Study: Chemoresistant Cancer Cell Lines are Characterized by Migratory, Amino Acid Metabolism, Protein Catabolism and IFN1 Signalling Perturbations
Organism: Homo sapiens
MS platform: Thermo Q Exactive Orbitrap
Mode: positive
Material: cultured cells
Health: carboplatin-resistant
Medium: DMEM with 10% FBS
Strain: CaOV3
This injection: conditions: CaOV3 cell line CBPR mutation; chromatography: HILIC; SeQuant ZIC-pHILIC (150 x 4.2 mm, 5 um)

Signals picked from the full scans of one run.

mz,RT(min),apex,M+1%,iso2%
780.8075,13.96,1.3e6,-,-
360.9229,13.96,8.7e5,-,-
664.3480,13.96,8.7e5,-,-
1116.7435,13.98,1.9e6,-,-
309.1291,13.99,4.9e6,-,-
873.8031,14.01,4.5e6,-,-
528.8883,14.01,2.2e6,-,-
331.1112,14.01,1.6e6,-,-
831.8125,14.02,5.4e6,13,-
128.9667,14.02,2.7e6,-,-
1231.7151,14.02,2.4e6,-,-
1167.7437,14.02,2.1e6,-,-
88.9789,14.02,1.4e6,-,-
250.1607,14.02,1.2e6,-,-
209.9728,14.02,9.3e5,-,-
382.9048,14.04,1.5e6,-,-
950.7387,14.04,1.4e6,-,-
770.3135,14.04,1.1e6,-,-
1221.2220,14.04,1.1e6,228,-
342.8866,14.04,1.0e6,-,-
928.7589,14.05,2.1e6,-,-
748.3310,14.05,1.4e6,-,-
415.2238,14.05,1.0e6,-,-
1168.2426,14.05,1.0e6,-,-
790.8218,14.05,8.9e5,-,-
749.8017,14.05,8.8e5,-,-
1178.7340,14.07,3.2e6,-,-
1032.7641,14.07,2.2e6,-,-
759.3220,14.07,2.0e6,-,-
1095.2514,14.07,1.8e6,-,-
874.3051,14.07,1.6e6,-,-
843.3040,14.07,1.6e6,82,-
927.7865,14.07,1.2e6,-,-
261.1447,14.07,1.1e6,-,-
747.8301,14.08,5.4e6,-,-
549.8690,14.08,2.5e6,-,-
1137.7448,14.08,2.4e6,-,-
948.7712,14.08,1.9e6,-,-
863.8142,14.08,1.5e6,-,-
425.8678,14.08,1.2e6,46,-
705.8385,14.10,5.5e6,-,-
1010.7681,14.10,5.0e6,-,-
915.7947,14.10,4.2e6,23,-
1242.7076,14.10,3.5e6,-,-
1083.7581,14.10,2.8e6,-,-
779.8323,14.10,2.6e6,-,-
885.2943,14.10,2.1e6,126,-
404.2327,14.10,1.8e6,-,-
177.0694,14.10,9.3e5,-,-
675.3400,14.10,9.2e5,-,-
358.8931,14.11,5.4e6,-,-
674.8382,14.11,4.6e6,-,-
727.8211,14.11,3.5e6,-,-
957.7847,14.11,3.5e6,18,-
1041.7678,14.11,2.7e6,-,-
128.9355,14.11,2.5e6,-,-
1200.7198,14.11,1.6e6,-,-
359.9223,14.11,1.5e6,-,-
958.2860,14.11,1.5e6,-,-
916.2959,14.11,1.5e6,68,-
1053.2607,14.11,1.4e6,-,-
948.7817,14.11,1.3e6,-,-
447.8500,14.11,1.3e6,-,-
488.8706,14.11,8.8e5,-,-
527.8871,14.13,3.9e6,-,-
1063.7509,14.13,3.1e6,-,-
158.1654,14.13,2.6e6,-,-
801.3135,14.13,2.0e6,-,-
190.9540,14.13,1.4e6,-,-
1011.2686,14.13,1.4e6,-,-
243.8793,14.13,1.3e6,-,-
706.3403,14.13,1.1e6,-,-
274.8974,14.13,1.1e6,-,-
1264.6860,14.13,9.6e5,-,-
1127.7204,14.13,8.7e5,-,-
464.8576,14.13,8.7e5,-,-
866.7540,14.13,8.7e5,-,-
698.7935,14.14,3.9e6,-,-
614.8101,14.14,3.8e6,-,-
801.8147,14.14,3.4e6,-,-
1094.7498,14.14,3.3e6,34,-
1105.7417,14.14,2.7e6,-,-
1043.7409,14.14,1.3e6,-,-
854.7955,14.14,1.0e6,-,-
696.8538,14.14,1.0e6,-,-
202.0688,14.14,1.0e6,-,-
208.9385,14.16,5.5e6,-,-
1074.7414,14.16,3.9e6,-,-
895.7847,14.16,3.7e6,-,-
465.8865,14.16,2.3e6,-,-
611.8688,14.16,2.3e6,-,-
282.1197,14.16,1.9e6,-,-
1169.7145,14.16,1.3e6,-,-
276.9146,14.16,1.3e6,-,-
780.8073,14.16,1.3e6,-,-
1137.2423,14.16,1.2e6,-,-
875.7760,14.16,1.1e6,-,-
656.8341,14.16,1.0e6,-,-
1085.7327,14.16,9.9e5,-,-
874.8043,14.16,9.8e5,-,-
